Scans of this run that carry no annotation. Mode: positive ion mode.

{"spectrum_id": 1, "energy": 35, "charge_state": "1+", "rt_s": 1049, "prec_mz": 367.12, "ms2": {"181.99": 5, "205.02": 100, "206.08": 89, "221.05": 4, "321.99": 4, "327.41": 2, "350.18": 12}}

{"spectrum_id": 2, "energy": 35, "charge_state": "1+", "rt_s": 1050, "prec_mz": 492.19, "ms2": {"148.01": 100, "171.20": 2, "183.00": 5, "258.24": 3, "309.90": 3, "313.96": 4, "320.25": 2, "330.10": 17, "344.86": 7, "367.34": 7, "374.02": 3, "387.26": 2, "403.41": 3, "416.24": 5, "420.33": 2, "442.59": 7, "450.99": 5, "455.21": 4, "473.96": 7, "474.58": 2, "483.08": 23, "483.75": 5}}

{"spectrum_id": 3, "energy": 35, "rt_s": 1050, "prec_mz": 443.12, "ms2": {"152.08": 11, "183.04": 60, "242.07": 18, "243.05": 11, "253.30": 6, "261.01": 19, "311.12": 16, "325.06": 14, "344.52": 58, "345.16": 72, "367.17": 100, "368.26": 21, "379.41": 14, "383.16": 9, "396.89": 24, "407.15": 12}}

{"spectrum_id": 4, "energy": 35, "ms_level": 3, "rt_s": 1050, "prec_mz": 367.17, "ms2": {"205.08": 100, "276.76": 3, "306.94": 1, "349.18": 2}}

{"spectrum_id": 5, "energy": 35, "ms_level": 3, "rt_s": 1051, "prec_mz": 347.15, "ms2": {"185.01": 100, "284.92": 32, "329.10": 35}}

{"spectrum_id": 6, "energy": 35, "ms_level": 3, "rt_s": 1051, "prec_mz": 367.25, "ms2": {"205.12": 100}}

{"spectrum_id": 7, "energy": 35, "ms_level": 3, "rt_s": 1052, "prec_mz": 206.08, "ms2": {"117.56": 100}}

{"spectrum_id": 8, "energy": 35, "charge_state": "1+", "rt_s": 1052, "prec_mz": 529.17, "ms2": {"204.98": 5, "347.23": 25, "348.26": 2, "367.19": 100, "368.21": 6}}

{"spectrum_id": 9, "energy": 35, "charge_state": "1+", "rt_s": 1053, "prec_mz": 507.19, "ms2": {"145.71": 2, "152.17": 6, "182.95": 24, "345.42": 3, "360.21": 4, "367.26": 100, "389.24": 25, "443.47": 8, "471.24": 3, "488.46": 7}}

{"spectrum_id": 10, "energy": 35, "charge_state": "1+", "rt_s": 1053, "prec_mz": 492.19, "ms2": {"148.05": 100, "151.94": 2, "190.69": 1, "250.28": 5, "319.89": 8, "329.97": 1, "343.29": 2, "345.00": 3, "367.00": 6, "367.64": 2, "387.20": 5, "398.20": 3, "474.71": 2}}

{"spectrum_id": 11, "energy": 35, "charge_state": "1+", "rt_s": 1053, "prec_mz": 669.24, "ms2": {"180.62": 17, "246.17": 84, "324.91": 73, "344.38": 28, "393.07": 61, "506.84": 100, "551.54": 74, "558.22": 29}}

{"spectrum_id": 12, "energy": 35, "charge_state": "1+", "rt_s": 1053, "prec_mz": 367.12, "ms2": {"171.84": 1, "194.39": 5, "204.99": 100, "206.08": 53, "236.98": 1, "248.21": 3, "268.12": 2, "315.86": 1, "322.03": 2, "350.24": 10, "358.58": 2}}

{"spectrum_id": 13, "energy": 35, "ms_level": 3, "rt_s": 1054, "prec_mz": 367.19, "ms2": {"205.05": 100, "277.01": 2}}

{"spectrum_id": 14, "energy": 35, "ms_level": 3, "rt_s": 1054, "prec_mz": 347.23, "ms2": {"152.71": 100, "185.03": 55, "234.44": 29}}

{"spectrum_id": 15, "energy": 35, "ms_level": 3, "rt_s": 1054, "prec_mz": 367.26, "ms2": {"136.07": 18, "205.25": 100, "276.46": 18}}

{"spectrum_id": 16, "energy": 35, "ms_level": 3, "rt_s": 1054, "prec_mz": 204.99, "ms2": {"187.31": 100}}

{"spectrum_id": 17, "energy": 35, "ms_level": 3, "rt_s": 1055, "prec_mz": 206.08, "ms2": {"85.21": 100}}

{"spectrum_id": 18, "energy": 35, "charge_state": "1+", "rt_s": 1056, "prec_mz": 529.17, "ms2": {"205.12": 4, "347.16": 31, "348.25": 2, "367.23": 100, "368.19": 6}}

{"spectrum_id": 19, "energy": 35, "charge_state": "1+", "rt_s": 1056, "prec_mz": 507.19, "ms2": {"151.99": 1, "182.89": 46, "228.26": 2, "342.04": 3, "345.09": 8, "345.94": 4, "356.17": 3, "358.74": 3, "367.26": 100, "390.63": 2, "466.82": 3, "471.29": 8, "488.94": 6}}

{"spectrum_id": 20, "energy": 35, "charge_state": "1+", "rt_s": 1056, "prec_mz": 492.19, "ms2": {"147.91": 100, "183.06": 17, "344.68": 17}}

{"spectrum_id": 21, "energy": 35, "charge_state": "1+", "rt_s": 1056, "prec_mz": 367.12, "ms2": {"205.00": 100, "206.12": 53, "207.16": 1, "248.15": 2, "322.07": 2, "350.18": 8}}

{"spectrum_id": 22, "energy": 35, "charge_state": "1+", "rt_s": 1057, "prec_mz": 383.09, "ms2": {"137.79": 50, "186.87": 44, "198.99": 13, "200.92": 6, "203.05": 11, "230.14": 7, "265.20": 14, "270.08": 13, "293.25": 17, "322.78": 34, "329.20": 12, "336.89": 10, "339.29": 8, "354.87": 100, "362.04": 19, "365.13": 87, "365.93": 35, "374.24": 8}}

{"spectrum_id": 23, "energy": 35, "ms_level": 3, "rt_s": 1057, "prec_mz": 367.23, "ms2": {"205.06": 100, "206.06": 5}}

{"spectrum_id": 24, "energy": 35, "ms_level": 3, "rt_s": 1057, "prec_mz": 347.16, "ms2": {"185.05": 100}}

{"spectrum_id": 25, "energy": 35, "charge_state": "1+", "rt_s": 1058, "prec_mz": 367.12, "ms2": {"205.05": 100, "206.11": 1}}

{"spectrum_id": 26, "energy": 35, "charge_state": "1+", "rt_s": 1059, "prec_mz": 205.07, "ms2": {"72.03": 21, "123.84": 35, "128.80": 8, "132.88": 17, "134.82": 37, "148.73": 59, "161.17": 25, "162.68": 43, "172.89": 36, "176.89": 25, "186.97": 100, "188.03": 12, "192.73": 14, "196.52": 42}}

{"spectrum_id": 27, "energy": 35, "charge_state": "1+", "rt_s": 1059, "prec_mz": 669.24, "ms2": {"261.75": 4, "324.09": 14, "325.14": 11, "331.03": 13, "346.42": 7, "352.42": 11, "389.30": 7, "403.20": 2, "404.18": 6, "414.94": 6, "420.08": 14, "443.21": 23, "484.79": 7, "487.01": 67, "507.11": 36, "529.43": 100, "551.07": 11, "622.73": 5, "623.44": 7, "632.91": 13, "651.08": 10, "652.13": 13}}

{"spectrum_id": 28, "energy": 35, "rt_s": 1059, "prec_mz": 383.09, "ms2": {"190.85": 43, "205.22": 100, "216.20": 39, "251.33": 65, "293.01": 81, "310.71": 28, "321.00": 65, "335.03": 33, "339.05": 89, "347.00": 38, "351.52": 30}}

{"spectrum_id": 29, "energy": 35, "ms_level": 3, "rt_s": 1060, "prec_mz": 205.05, "ms2": {"69.58": 100}}

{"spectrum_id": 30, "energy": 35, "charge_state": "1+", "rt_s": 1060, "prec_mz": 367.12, "ms2": {"205.02": 100, "349.29": 1}}

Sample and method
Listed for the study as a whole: food metagenome, blank sample
MS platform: LTQ-FT (Thermo Fisher Scientific)
Sample: organism: food metagenome; food: Pork hum
Project: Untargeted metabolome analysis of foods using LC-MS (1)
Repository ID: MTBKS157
